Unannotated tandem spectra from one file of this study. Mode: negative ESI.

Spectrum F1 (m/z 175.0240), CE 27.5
  59.0126 -> 25
  65.0132 -> 9
  71.0125 -> 42
  72.9918 -> 5
  73.0282 -> 5
  85.0646 -> 4
  87.0075 -> 97
  113.0595 -> 4
  115.0026 -> 100
  115.0388 -> 4
  133.0398 -> 4
  134.0349 -> 7
  148.0504 -> 7
  175.0249 -> 20

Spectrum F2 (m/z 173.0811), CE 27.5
  59.0125 -> 48
  67.0176 -> 24
  69.0333 -> 6
  71.0126 -> 6
  73.0282 -> 12
  83.0490 -> 10
  85.0647 -> 11
  93.0334 -> 100
  94.0367 -> 5
  111.0441 -> 13
  111.0805 -> 22
  113.0596 -> 9
  131.0704 -> 44
  173.0809 -> 7

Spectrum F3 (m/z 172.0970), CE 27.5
  67.0176 -> 5
  93.0334 -> 25
  127.0755 -> 5
  130.0864 -> 100
  131.0899 -> 4
  172.0969 -> 8

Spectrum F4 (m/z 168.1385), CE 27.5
  58.0285 -> 100
  125.0234 -> 41
  168.1382 -> 6

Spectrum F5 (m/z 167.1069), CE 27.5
  57.0331 -> 7
  69.0333 -> 9
  92.9970 -> 5
  95.0128 -> 10
  97.0284 -> 6
  99.0803 -> 11
  108.0204 -> 37
  123.0076 -> 7
  123.0440 -> 33
  124.0155 -> 9
  139.0394 -> 7
  152.0106 -> 68
  164.9819 -> 5
  167.1070 -> 100

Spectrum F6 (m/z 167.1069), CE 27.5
  58.0284 -> 10
  92.9971 -> 9
  95.0126 -> 17
  95.0489 -> 11
  97.0283 -> 8
  99.0800 -> 8
  108.0205 -> 49
  123.0078 -> 13
  123.0440 -> 46
  124.0158 -> 9
  139.0387 -> 9
  152.0105 -> 100
  153.0142 -> 7
  167.1069 -> 87

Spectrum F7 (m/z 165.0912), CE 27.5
  70.0374 -> 7
  121.1012 -> 100
  122.1046 -> 7
  165.0912 -> 54

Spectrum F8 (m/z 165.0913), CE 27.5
  121.0280 -> 6
  121.1012 -> 100
  122.1044 -> 7
  165.0913 -> 53

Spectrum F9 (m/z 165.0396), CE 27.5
  59.0125 -> 9
  71.0125 -> 13
  72.9919 -> 6
  75.0075 -> 19
  87.0075 -> 100
  99.0075 -> 12
  101.0231 -> 4
  105.0182 -> 65
  121.0285 -> 8
  147.0289 -> 5
  165.0396 -> 28

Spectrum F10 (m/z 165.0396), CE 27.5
  59.0125 -> 9
  71.0126 -> 8
  72.9919 -> 5
  75.0075 -> 21
  87.0075 -> 100
  99.0077 -> 12
  101.0234 -> 4
  105.0182 -> 80
  147.0290 -> 9
  165.0396 -> 56

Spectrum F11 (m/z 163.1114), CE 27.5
  63.9586 -> 1
  91.0177 -> 4
  93.0335 -> 2
  107.0487 -> 2
  119.0128 -> 3
  119.0492 -> 15
  135.0083 -> 2
  147.0801 -> 2
  163.1120 -> 100

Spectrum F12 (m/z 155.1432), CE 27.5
  55.0176 -> 5
  57.0333 -> 100
  83.0126 -> 7
  83.0489 -> 6
  93.0333 -> 18
  111.0076 -> 5
  127.1116 -> 5
  155.1433 -> 48

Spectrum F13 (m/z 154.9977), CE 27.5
  55.0176 -> 100
  71.0125 -> 17
  83.0126 -> 50
  83.0487 -> 7
  93.0334 -> 28
  111.0440 -> 6
  127.0027 -> 20
  154.9977 -> 62

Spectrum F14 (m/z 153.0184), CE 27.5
  65.0020 -> 87
  95.0127 -> 14
  97.0283 -> 100
  98.0316 -> 4
  109.0284 -> 44
  109.9999 -> 4
  125.0234 -> 5
  137.9949 -> 5
  139.0028 -> 6
  153.0185 -> 30

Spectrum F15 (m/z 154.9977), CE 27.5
  55.0176 -> 100
  71.0126 -> 13
  81.0334 -> 4
  83.0126 -> 35
  83.0490 -> 9
  93.0334 -> 60
  111.0440 -> 6
  114.0549 -> 5
  127.0027 -> 12
  137.0235 -> 4
  154.9979 -> 35

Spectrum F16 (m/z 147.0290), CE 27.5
  57.0332 -> 8
  59.0126 -> 14
  71.0126 -> 38
  71.0490 -> 79
  72.9919 -> 14
  73.0646 -> 14
  75.0076 -> 6
  83.0490 -> 19
  85.0282 -> 13
  87.0075 -> 16
  99.0440 -> 7
  101.0596 -> 100
  102.0627 -> 5
  129.0186 -> 5

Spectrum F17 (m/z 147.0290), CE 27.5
  57.0275 -> 42
  59.0122 -> 46
  67.0291 -> 37
  72.9918 -> 100
  75.0075 -> 80
  83.0142 -> 44
  120.1180 -> 48

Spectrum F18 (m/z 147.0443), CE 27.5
  65.0132 -> 31
  100.8651 -> 12
  105.0441 -> 12
  106.0399 -> 23
  115.9491 -> 11
  119.0490 -> 37
  120.0191 -> 15
  147.0443 -> 100

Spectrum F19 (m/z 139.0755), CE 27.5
  55.0175 -> 19
  67.0177 -> 35
  68.9970 -> 12
  69.0333 -> 12
  71.0488 -> 8
  83.0127 -> 11
  88.0447 -> 5
  95.0493 -> 5
  95.8876 -> 5
  111.0076 -> 100
  111.0445 -> 5
  139.0753 -> 39

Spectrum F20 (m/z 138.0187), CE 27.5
  108.0206 -> 98
  109.0239 -> 6
  138.0187 -> 100

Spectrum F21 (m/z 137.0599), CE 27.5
  65.0020 -> 4
  65.0384 -> 29
  81.0334 -> 5
  93.0333 -> 100
  94.0287 -> 5
  94.0365 -> 7
  99.9246 -> 5
  108.0206 -> 18
  109.0285 -> 9

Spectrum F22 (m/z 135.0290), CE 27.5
  59.0125 -> 7
  71.0126 -> 6
  72.9918 -> 17
  75.0075 -> 100
  135.0289 -> 14

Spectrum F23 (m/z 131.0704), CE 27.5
  69.0333 -> 15
  85.0646 -> 100
  86.0680 -> 5
  131.0704 -> 29

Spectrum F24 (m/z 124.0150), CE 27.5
  65.0021 -> 20
  65.9973 -> 9
  67.0289 -> 14
  68.0125 -> 9
  69.0333 -> 74
  82.0285 -> 11
  82.0399 -> 18
  83.0125 -> 15
  94.0285 -> 9
  95.0128 -> 28
  96.0161 -> 15
  96.9925 -> 18
  97.0282 -> 67
  124.0155 -> 100

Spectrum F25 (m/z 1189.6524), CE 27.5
  89.0232 -> 6
  101.0232 -> 9
  113.0233 -> 6
  125.0234 -> 5
  179.0554 -> 4
  209.1177 -> 100
  227.1285 -> 10
  235.0817 -> 5
  277.2172 -> 42
  379.1245 -> 10
  397.1349 -> 43
  415.1460 -> 10

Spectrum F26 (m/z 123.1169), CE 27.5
  56.9524 -> 5
  68.9971 -> 8
  95.0127 -> 100

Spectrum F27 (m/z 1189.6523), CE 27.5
  89.0232 -> 8
  101.0232 -> 12
  113.0235 -> 8
  125.0233 -> 8
  209.1177 -> 100
  225.1127 -> 9
  227.1285 -> 23
  235.0816 -> 7
  277.2172 -> 50
  379.1247 -> 12
  397.1349 -> 52
  415.1454 -> 11
  607.2620 -> 6
  885.4828 -> 7

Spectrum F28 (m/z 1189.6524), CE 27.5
  89.0232 -> 9
  101.0232 -> 11
  113.0234 -> 7
  125.0234 -> 6
  209.1177 -> 100
  227.1284 -> 13
  235.0820 -> 7
  277.2172 -> 56
  379.1248 -> 10
  397.1350 -> 50
  415.1457 -> 11

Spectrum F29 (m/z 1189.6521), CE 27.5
  97.0283 -> 6
  99.0075 -> 10
  101.0232 -> 5
  163.1119 -> 6
  181.1226 -> 7
  207.1020 -> 35
  225.1127 -> 42
  243.1235 -> 13
  277.2171 -> 27
  397.1348 -> 10
  605.2452 -> 13
  623.2561 -> 7
  883.4694 -> 100
  884.4726 -> 10

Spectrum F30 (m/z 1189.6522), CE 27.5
  89.0232 -> 8
  97.0283 -> 9
  101.0232 -> 12
  109.0648 -> 26
  163.1120 -> 15
  207.1021 -> 84
  225.1128 -> 43
  277.2173 -> 39
  397.1352 -> 37
  415.1457 -> 12
  605.2447 -> 10
  623.2557 -> 12
  883.4698 -> 100
  884.4733 -> 11

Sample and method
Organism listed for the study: Triadica sebifera
MS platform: Q Exactive
Title: Reference metabolome of Triadica sebifera, several tissues, redundant spectra removed
